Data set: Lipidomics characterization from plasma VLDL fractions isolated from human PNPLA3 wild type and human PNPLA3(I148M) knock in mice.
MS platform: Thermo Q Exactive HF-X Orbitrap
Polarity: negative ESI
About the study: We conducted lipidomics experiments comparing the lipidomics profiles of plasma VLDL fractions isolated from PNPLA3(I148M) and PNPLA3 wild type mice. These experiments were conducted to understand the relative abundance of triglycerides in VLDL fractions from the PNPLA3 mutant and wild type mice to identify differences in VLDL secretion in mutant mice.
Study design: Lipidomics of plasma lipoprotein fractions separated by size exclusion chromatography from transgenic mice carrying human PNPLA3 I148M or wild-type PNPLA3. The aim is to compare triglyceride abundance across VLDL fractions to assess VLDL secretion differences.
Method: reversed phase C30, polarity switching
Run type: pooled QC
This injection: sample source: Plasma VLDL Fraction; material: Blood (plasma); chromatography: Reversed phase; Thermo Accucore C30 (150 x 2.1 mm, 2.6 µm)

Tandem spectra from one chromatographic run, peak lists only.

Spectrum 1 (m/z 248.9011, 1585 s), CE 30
strong (>30%): 112.984 154.973

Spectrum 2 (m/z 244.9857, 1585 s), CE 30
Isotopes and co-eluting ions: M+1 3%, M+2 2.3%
strong (>30%): 180.989

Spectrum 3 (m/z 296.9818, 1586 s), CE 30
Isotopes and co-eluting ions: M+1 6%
strong (>30%): 112.984
medium (5-30%): 68.994

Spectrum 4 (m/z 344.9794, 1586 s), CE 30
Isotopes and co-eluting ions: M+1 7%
strong (>30%): 280.983
medium (5-30%): 70.054 82.068 160.868 168.109 177.822 188.243 224.113 225.148 225.158 238.040 257.731 262.758

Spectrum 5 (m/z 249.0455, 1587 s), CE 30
strong (>30%): 112.984 154.973 249.046

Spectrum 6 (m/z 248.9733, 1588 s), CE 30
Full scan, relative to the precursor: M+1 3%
strong (>30%): 248.973
weak (<5%): 112.984 154.973

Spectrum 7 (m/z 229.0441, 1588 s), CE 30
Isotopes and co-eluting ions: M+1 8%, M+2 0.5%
strong (>30%): 112.984
medium (5-30%): 68.994 182.988

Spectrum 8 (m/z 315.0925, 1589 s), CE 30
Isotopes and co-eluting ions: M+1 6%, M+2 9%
strong (>30%): 112.984
medium (5-30%): 68.995 116.933 223.109 225.148 248.973
weak (<5%): 102.113 142.102 225.159

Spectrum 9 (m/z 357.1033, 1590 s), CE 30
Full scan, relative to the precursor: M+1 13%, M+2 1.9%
strong (>30%): 112.984
medium (5-30%): 68.994
weak (<5%): 248.973

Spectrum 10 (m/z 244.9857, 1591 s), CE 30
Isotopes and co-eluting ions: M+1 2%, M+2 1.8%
strong (>30%): 180.989

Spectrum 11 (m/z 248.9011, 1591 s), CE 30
strong (>30%): 112.984 154.973

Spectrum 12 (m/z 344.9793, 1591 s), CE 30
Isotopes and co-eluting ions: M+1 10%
strong (>30%): 280.984
medium (5-30%): 141.097 225.145 225.155 295.154

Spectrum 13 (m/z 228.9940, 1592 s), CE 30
strong (>30%): 112.984
medium (5-30%): 68.994 182.988

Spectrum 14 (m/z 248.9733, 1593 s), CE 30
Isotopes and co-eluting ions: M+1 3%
strong (>30%): 248.973
weak (<5%): 112.984 154.973

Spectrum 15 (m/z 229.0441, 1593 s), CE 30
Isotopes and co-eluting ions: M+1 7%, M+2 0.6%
strong (>30%): 112.984
medium (5-30%): 68.994 182.988

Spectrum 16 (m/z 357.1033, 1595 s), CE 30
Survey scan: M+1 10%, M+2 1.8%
strong (>30%): 112.984
medium (5-30%): 68.994
weak (<5%): 248.974

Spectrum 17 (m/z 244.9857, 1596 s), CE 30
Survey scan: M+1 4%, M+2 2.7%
strong (>30%): 180.989

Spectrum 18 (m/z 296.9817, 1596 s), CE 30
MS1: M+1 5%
strong (>30%): 112.984
medium (5-30%): 68.995

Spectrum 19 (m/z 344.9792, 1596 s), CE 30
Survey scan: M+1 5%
strong (>30%): 280.984
medium (5-30%): 51.559 66.252 69.167 69.265 74.857 75.154 84.248 107.424 111.431 123.421 146.288 197.262 198.720 222.677 222.691 225.147 245.249

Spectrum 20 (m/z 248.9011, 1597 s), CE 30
strong (>30%): 112.984 154.973

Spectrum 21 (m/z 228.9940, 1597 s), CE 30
strong (>30%): 112.984
medium (5-30%): 68.994 182.988

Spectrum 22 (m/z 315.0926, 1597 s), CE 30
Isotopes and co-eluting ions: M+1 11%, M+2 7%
strong (>30%): 112.984
medium (5-30%): 68.994 109.109 116.934 128.134 223.113 225.140 225.151
weak (<5%): 63.975 163.958 172.214 250.970

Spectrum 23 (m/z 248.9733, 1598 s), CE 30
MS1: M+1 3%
strong (>30%): 248.973
weak (<5%): 112.984 154.973

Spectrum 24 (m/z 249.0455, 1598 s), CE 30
strong (>30%): 112.984 154.973

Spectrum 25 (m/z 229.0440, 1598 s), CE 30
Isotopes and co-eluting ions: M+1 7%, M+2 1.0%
strong (>30%): 112.984
medium (5-30%): 68.994 182.988

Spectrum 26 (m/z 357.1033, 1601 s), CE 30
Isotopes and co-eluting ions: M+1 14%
strong (>30%): 112.984
medium (5-30%): 68.994 114.935 248.974

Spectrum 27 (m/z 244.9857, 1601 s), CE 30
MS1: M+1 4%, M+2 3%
strong (>30%): 180.989

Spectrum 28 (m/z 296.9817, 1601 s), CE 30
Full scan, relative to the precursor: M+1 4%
strong (>30%): 112.985
medium (5-30%): 68.994

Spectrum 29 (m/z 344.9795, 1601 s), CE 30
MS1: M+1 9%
strong (>30%): 280.983
medium (5-30%): 62.987 85.988 91.037 96.000 102.107 112.984 139.094 203.012 222.205 225.143 225.153

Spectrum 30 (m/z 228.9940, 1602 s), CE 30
strong (>30%): 112.984
medium (5-30%): 68.994 182.988

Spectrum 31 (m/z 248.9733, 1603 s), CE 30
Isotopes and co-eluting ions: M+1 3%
strong (>30%): 248.973
weak (<5%): 112.984 154.973

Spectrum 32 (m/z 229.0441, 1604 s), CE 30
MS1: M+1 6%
strong (>30%): 112.984
medium (5-30%): 68.994 182.988

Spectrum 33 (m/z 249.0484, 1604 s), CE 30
strong (>30%): 154.973 249.045

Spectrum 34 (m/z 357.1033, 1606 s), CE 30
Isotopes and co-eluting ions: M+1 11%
strong (>30%): 112.985
medium (5-30%): 68.995
weak (<5%): 248.973

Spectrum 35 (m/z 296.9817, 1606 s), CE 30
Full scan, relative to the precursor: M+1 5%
strong (>30%): 112.984
medium (5-30%): 68.994

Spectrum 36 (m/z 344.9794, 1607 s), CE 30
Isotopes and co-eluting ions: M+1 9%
strong (>30%): 225.148 280.984
medium (5-30%): 164.993 225.158 257.720

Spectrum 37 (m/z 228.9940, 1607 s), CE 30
strong (>30%): 112.985
medium (5-30%): 68.994 182.988

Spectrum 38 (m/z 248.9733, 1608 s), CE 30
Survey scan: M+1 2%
strong (>30%): 248.973
weak (<5%): 112.984 154.973

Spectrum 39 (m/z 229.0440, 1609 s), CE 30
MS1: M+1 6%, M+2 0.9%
strong (>30%): 112.984
medium (5-30%): 68.994 182.988

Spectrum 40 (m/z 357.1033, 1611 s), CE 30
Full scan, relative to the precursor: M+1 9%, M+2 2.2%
strong (>30%): 112.984
medium (5-30%): 68.994 114.935 248.973

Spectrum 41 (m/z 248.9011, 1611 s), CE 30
strong (>30%): 112.985 154.973

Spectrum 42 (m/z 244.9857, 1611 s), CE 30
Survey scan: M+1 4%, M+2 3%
strong (>30%): 180.989
weak (<5%): 224.787

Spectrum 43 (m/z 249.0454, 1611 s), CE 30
strong (>30%): 112.985 154.973

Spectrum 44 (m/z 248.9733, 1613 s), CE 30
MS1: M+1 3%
strong (>30%): 248.973
weak (<5%): 112.984 154.973

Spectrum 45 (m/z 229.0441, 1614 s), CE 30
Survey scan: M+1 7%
strong (>30%): 112.985
medium (5-30%): 68.995 182.988

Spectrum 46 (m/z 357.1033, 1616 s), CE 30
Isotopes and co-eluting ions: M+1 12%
strong (>30%): 112.984
medium (5-30%): 68.994 114.935 248.973

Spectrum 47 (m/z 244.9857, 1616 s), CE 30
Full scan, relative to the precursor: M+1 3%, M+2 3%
strong (>30%): 180.989

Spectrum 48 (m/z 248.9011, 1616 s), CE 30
strong (>30%): 112.984 154.973

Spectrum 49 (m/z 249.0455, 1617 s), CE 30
strong (>30%): 112.984 154.973

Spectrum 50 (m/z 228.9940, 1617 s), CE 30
strong (>30%): 112.984
medium (5-30%): 68.994 182.988

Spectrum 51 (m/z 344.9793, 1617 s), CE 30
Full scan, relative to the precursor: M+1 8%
strong (>30%): 225.151 280.984
medium (5-30%): 134.132 159.055 205.062 224.888 281.724

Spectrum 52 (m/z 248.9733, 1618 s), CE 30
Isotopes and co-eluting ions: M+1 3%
strong (>30%): 248.973
weak (<5%): 154.973

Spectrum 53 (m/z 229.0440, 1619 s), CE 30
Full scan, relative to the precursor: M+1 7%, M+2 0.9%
strong (>30%): 112.984
medium (5-30%): 68.994 182.988

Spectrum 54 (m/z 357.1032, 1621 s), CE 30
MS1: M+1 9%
strong (>30%): 112.985
medium (5-30%): 68.994 114.935 248.973

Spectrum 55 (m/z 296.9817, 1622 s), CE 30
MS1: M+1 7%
strong (>30%): 112.984
medium (5-30%): 68.995

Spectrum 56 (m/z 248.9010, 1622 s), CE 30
strong (>30%): 112.984 154.973

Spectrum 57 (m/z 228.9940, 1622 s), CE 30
strong (>30%): 112.984
medium (5-30%): 68.994 182.988

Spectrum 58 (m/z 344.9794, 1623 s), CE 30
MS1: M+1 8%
strong (>30%): 280.983
medium (5-30%): 69.100 84.070 134.173

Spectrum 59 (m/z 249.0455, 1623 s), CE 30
strong (>30%): 112.984 154.973

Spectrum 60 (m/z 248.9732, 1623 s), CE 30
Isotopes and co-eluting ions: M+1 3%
strong (>30%): 248.973
weak (<5%): 112.984 154.973

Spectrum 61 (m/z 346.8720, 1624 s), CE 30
strong (>30%): 248.973
medium (5-30%): 346.872

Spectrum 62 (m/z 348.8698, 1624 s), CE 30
strong (>30%): 248.973
medium (5-30%): 348.870

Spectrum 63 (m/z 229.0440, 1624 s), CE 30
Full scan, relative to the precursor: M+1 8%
strong (>30%): 112.984
medium (5-30%): 68.994 182.988

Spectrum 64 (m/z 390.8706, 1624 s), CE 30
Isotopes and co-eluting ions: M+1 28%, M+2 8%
strong (>30%): 95.081 115.134 140.132 202.928 222.135 222.154

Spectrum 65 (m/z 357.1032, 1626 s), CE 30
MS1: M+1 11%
strong (>30%): 112.984
medium (5-30%): 68.994 114.935 248.973

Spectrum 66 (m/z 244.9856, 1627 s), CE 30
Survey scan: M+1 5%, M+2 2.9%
strong (>30%): 180.989

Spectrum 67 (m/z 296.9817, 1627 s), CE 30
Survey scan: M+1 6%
strong (>30%): 112.985
medium (5-30%): 68.995

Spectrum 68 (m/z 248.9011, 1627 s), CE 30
strong (>30%): 154.973

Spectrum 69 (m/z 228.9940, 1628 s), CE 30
strong (>30%): 112.984
medium (5-30%): 68.994 182.988

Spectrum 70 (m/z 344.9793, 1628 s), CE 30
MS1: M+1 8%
strong (>30%): 225.150 280.983
medium (5-30%): 57.072 105.886 160.997 200.998 225.139 249.087

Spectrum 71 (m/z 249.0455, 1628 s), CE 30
strong (>30%): 112.985 154.973

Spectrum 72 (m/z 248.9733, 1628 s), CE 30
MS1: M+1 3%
strong (>30%): 248.973
weak (<5%): 112.984 154.973

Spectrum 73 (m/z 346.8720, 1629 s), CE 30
strong (>30%): 248.973
medium (5-30%): 346.872

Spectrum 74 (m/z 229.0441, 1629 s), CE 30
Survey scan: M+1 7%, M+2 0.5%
strong (>30%): 112.984
medium (5-30%): 68.994 182.988
